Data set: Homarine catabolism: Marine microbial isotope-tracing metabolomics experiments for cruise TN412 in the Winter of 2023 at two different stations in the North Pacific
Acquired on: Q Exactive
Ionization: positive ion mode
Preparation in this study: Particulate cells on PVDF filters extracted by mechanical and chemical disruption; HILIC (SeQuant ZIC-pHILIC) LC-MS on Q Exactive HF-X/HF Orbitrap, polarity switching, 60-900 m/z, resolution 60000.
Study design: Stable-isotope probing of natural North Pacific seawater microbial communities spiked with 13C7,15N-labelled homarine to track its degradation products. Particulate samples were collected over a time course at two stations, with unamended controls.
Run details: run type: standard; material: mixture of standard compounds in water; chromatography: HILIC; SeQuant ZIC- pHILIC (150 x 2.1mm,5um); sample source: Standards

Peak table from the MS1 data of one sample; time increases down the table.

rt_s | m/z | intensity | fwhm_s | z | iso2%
989 | 213.972 | 3.6e4 | 50 | - | -
990 | 130.086 | 1.8e5 | 6 | - | -
991 | 95.050 | 1.7e5 | 10 | - | -
991 | 102.034 | 1.3e5 | 30 | - | -
992 | 129.091 | 2.8e4 | 31 | - | -
993 | 94.546 | 1.3e5 | 42 | - | -
993 | 115.956 | 2.6e4 | 85 | - | -
993 | 77.039 | 4.7e4 | 9 | - | -
994 | 73.533 | 5.4e4 | 23 | - | -
994 | 113.109 | 4.3e4 | 6 | - | -
994 | 101.035 | 2.6e4 | 23 | - | -
995 | 111.081 | 3.0e4 | 6 | - | -
996 | 185.026 | 2.8e4 | 95 | - | -
997 | 100.076 | 1.5e5 | 162 | - | -
997 | 101.985 | 6.5e4 | 102 | - | -
997 | 234.185 | 3.2e4 | 61 | - | -
997 | 125.096 | 2.9e4 | 56 | - | -
998 | 102.092 | 1.7e5 | 38 | - | -
998 | 96.089 | 1.1e5 | 96 | - | -
999 | 95.050 | 1.7e5 | 11 | - | -
999 | 336.326 | 3.4e4 | 19 | - | -
999 | 647.884 | 2.9e4 | 50 | - | -
1000 | 190.157 | 1.5e5 | 15 | - | -
1000 | 144.138 | 7.9e4 | 19 | - | -
1000 | 100.113 | 5.8e4 | 124 | - | -
1001 | 143.030 | 1.2e5 | 206 | - | -
1001 | 233.150 | 1.1e5 | 18 | - | -
1001 | 501.914 | 5.4e4 | 22 | - | -
1001 | 215.164 | 4.3e4 | 41 | - | -
1001 | 498.916 | 3.0e4 | 14 | - | -
1002 | 113.109 | 6.5e4 | 11 | - | -
1002 | 104.908 | 4.0e4 | 9 | - | -
1002 | 60.058 | 3.8e4 | 15 | - | -
1003 | 84.081 | 2.5e5 | 17 | - | -
1003 | 75.100 | 4.6e4 | 44 | - | -
1003 | 102.029 | 2.6e4 | 20 | - | -
1004 | 197.995 | 3.8e4 | 87 | - | -
1005 | 353.936 | 2.6e4 | 6 | - | -
1005 | 84.056 | 8.3e4 | 78 | - | -
1005 | 177.055 | 5.4e4 | 41 | - | -
1005 | 169.122 | 2.8e4 | 98 | - | -
1007 | 130.933 | 8.5e4 | 148 | - | -
1007 | 140.997 | 8.4e4 | 146 | - | -
1007 | 83.038 | 5.9e4 | 5 | - | -
1007 | 113.109 | 5.3e4 | 7 | - | -
1007 | 171.138 | 3.1e4 | 83 | - | -
1008 | 500.949 | 3.2e4 | 76 | - | -
1008 | 503.912 | 3.0e4 | 99 | - | -
1008 | 142.996 | 2.9e4 | 30 | - | -
1008 | 145.935 | 2.9e4 | 7 | - | -
1009 | 142.048 | 3.0e4 | 9 | - | -
1010 | 60.058 | 3.9e4 | 17 | - | -
1011 | 416.979 | 2.8e4 | 15 | - | -
1012 | 151.112 | 2.6e4 | 25 | - | -
1013 | 229.950 | 2.8e4 | 5 | - | -
1014 | 95.050 | 1.9e5 | 12 | - | -
1015 | 130.159 | 2.6e4 | 9 | - | -
1017 | 95.050 | 1.6e5 | 10 | - | -
1017 | 116.002 | 1.6e5 | 25 | - | -
1017 | 77.039 | 6.0e4 | 23 | - | -
1017 | 400.244 | 3.1e4 | 12 | - | -
1017 | 392.288 | 3.1e4 | 25 | - | -
1018 | 102.022 | 2.5e5 | 48 | - | -
1018 | 144.052 | 2.6e4 | 92 | - | -
1018 | 199.181 | 2.8e4 | 67 | - | -
1021 | 94.546 | 1.2e5 | 32 | - | -
1022 | 75.056 | 2.3e5 | 11 | - | -
1023 | 73.065 | 4.6e4 | 39 | - | -
1023 | 497.919 | 2.8e4 | 28 | - | -
1024 | 112.051 | 3.0e4 | 19 | - | -
1024 | 279.001 | 2.6e4 | 17 | - | -
1025 | 101.028 | 3.8e4 | 21 | - | -
1029 | 368.098 | 2.8e4 | 87 | - | -
1030 | 415.982 | 2.6e4 | 33 | - | -
1031 | 234.185 | 3.2e4 | 24 | - | -
1032 | 95.050 | 1.8e5 | 11 | - | -
1033 | 94.546 | 1.3e5 | 35 | - | -
1033 | 84.056 | 7.3e4 | 18 | - | -
1033 | 149.117 | 3.9e4 | 57 | - | -
1034 | 167.107 | 2.9e4 | 34 | - | -
1037 | 60.058 | 3.9e4 | 17 | - | -
1037 | 319.114 | 2.8e4 | 59 | - | -
1038 | 370.991 | 3.0e4 | 20 | - | -
1038 | 178.123 | 2.8e4 | 184 | - | -
1041 | 196.961 | 2.7e4 | 57 | - | -
1041 | 212.986 | 2.6e4 | 18 | - | -
1042 | 77.039 | 5.6e4 | 31 | - | -
1042 | 115.956 | 2.8e4 | 26 | - | -
1042 | 498.917 | 2.6e4 | 23 | - | -
1045 | 95.050 | 1.9e5 | 13 | - | -
1045 | 179.997 | 4.3e4 | 7 | - | -
1045 | 159.008 | 2.8e4 | 67 | - | -
1046 | 113.109 | 4.8e4 | 7 | - | -
1048 | 114.559 | 3.1e4 | 7 | - | -
1053 | 102.022 | 2.3e5 | 13 | - | -
1055 | 95.050 | 1.8e5 | 7 | - | -
1055 | 107.086 | 2.9e4 | 19 | - | -
1056 | 241.019 | 1.3e5 | 499 | - | -
1056 | 113.110 | 4.9e4 | 20 | - | -
1056 | 60.058 | 3.7e4 | 13 | - | -
1057 | 91.030 | 3.3e4 | 51 | - | -
1058 | 95.050 | 1.8e5 | 4 | - | -
1058 | 102.092 | 1.5e5 | 320 | - | -
1058 | 345.942 | 2.8e4 | 12 | - | -
1059 | 119.036 | 2.8e4 | 152 | - | -
1061 | 102.034 | 1.0e5 | 61 | - | -
1061 | 542.940 | 2.8e4 | 43 | - | -
1062 | 95.050 | 1.6e5 | 5 | - | -
1062 | 239.985 | 5.3e4 | 136 | - | -
1064 | 94.546 | 1.0e5 | 20 | - | -
1065 | 100.076 | 1.5e5 | 55 | - | -
1065 | 83.038 | 6.0e4 | 48 | - | -
1065 | 116.107 | 3.1e4 | 8 | - | -
1067 | 79.019 | 3.7e4 | 6 | - | -
1069 | 499.951 | 3.8e4 | 7 | - | -
1069 | 279.001 | 3.1e4 | 42 | - | -
1070 | 242.020 | 4.2e4 | 34 | - | -
1070 | 118.123 | 3.5e4 | 27 | - | -
1070 | 165.064 | 3.0e4 | 26 | - | -
1070 | 240.022 | 1.4e5 | 492 | - | -
1070 | 113.109 | 4.4e4 | 5 | - | -
1070 | 124.051 | 2.6e4 | 10 | - | -
1071 | 437.997 | 3.6e4 | 79 | - | -
1071 | 498.951 | 3.6e4 | 28 | - | -
1071 | 229.950 | 3.3e4 | 165 | - | -
1071 | 149.060 | 2.8e4 | 23 | - | -
1072 | 60.045 | 1.9e5 | 197 | - | -
1072 | 94.546 | 1.3e5 | 16 | - | -
1072 | 77.039 | 5.9e4 | 15 | - | -
1073 | 95.050 | 1.9e5 | 12 | - | -
1074 | 496.918 | 4.5e4 | 64 | - | -
1074 | 98.978 | 3.3e4 | 32 | - | -
1074 | 329.964 | 2.7e4 | 75 | - | -
1075 | 101.028 | 3.9e4 | 42 | - | -
1075 | 649.883 | 2.9e4 | 105 | - | -
1076 | 99.532 | 6.7e4 | 110 | - | -
1077 | 77.039 | 5.8e4 | 16 | - | -
1077 | 126.035 | 2.6e4 | 12 | - | -
1077 | 226.180 | 2.6e4 | 110 | - | -
1078 | 98.072 | 2.0e5 | 132 | - | -
1078 | 110.072 | 6.9e4 | 56 | - | -
1078 | 125.096 | 2.6e4 | 82 | - | -
1080 | 90.092 | 2.3e5 | 4 | - | -
1080 | 60.082 | 1.0e5 | 9 | - | -
1080 | 142.086 | 2.9e4 | 71 | - | -
1083 | 94.546 | 1.2e5 | 12 | - | -
1083 | 97.077 | 6.1e4 | 13 | - | -
1083 | 136.087 | 3.0e4 | 15 | - | -
1083 | 336.326 | 2.7e4 | 19 | - | -
1083 | 166.098 | 2.7e4 | 10 | - | -
1084 | 124.051 | 3.0e4 | 6 | - | -
1085 | 308.991 | 3.1e4 | 134 | - | -
1086 | 60.058 | 2.9e4 | 20 | - | -
1087 | 134.964 | 3.0e4 | 37 | - | -
1087 | 647.884 | 2.7e4 | 65 | - | -
1090 | 102.022 | 2.4e5 | 37 | - | -
1092 | 98.072 | 2.7e5 | 109 | - | -
1092 | 116.989 | 7.2e4 | 84 | - | -
1092 | 85.077 | 6.3e4 | 4 | - | -
1092 | 103.087 | 5.2e4 | 4 | - | -
1094 | 95.050 | 1.9e5 | 5 | - | -
1094 | 102.034 | 1.0e5 | 9 | - | -
1094 | 352.980 | 3.7e4 | 19 | - | -
1094 | 71.030 | 2.6e4 | 15 | - | -
1095 | 290.269 | 2.9e4 | 31 | - | -
1096 | 113.109 | 4.9e4 | 30 | - | -
1097 | 150.027 | 2.6e4 | 50 | - | -
1098 | 199.181 | 2.7e4 | 45 | - | -
1099 | 94.546 | 9.9e4 | 17 | - | -
1100 | 69.045 | 3.0e4 | 19 | - | -
1100 | 254.999 | 2.7e4 | 112 | - | -
1101 | 95.050 | 2.2e5 | 6 | - | -
1101 | 139.988 | 2.7e4 | 34 | - | -
1102 | 72.081 | 1.2e5 | 30 | - | -
1102 | 112.062 | 9.8e4 | 15 | - | -
1102 | 159.022 | 4.2e4 | 4 | - | -
1102 | 97.040 | 3.9e4 | 35 | - | -
1102 | 96.056 | 3.5e4 | 11 | - | -
1102 | 120.056 | 2.6e4 | 20 | - | -
1103 | 167.107 | 2.7e4 | 105 | - | -
1104 | 95.050 | 2.4e5 | 11 | - | -
1104 | 94.546 | 1.2e5 | 10 | - | -
1105 | 77.039 | 6.9e4 | 35 | - | -
1108 | 83.039 | 3.2e4 | 17 | - | -
1108 | 343.296 | 3.0e4 | 18 | - | -
1108 | 85.051 | 2.6e4 | 41 | - | -
1108 | 98.060 | 2.6e4 | 26 | - | -
1108 | 70.066 | 6.7e4 | 30 | - | -
1108 | 96.045 | 4.3e4 | 27 | - | -
1108 | 319.114 | 3.4e4 | 31 | - | -
1109 | 84.056 | 9.7e4 | 148 | - | -
1109 | 83.536 | 8.6e4 | 32 | - | -
1109 | 312.041 | 2.8e4 | 62 | - | -
1110 | 88.076 | 2.3e5 | 63 | - | -
1110 | 112.051 | 3.6e4 | 30 | - | -
1111 | 90.526 | 9.8e4 | 67 | - | -
1113 | 152.128 | 3.0e4 | 43 | - | -
1114 | 257.267 | 3.8e4 | 104 | - | -
1114 | 115.956 | 2.9e4 | 33 | - | -
1115 | 62.061 | 2.0e5 | 12 | - | -
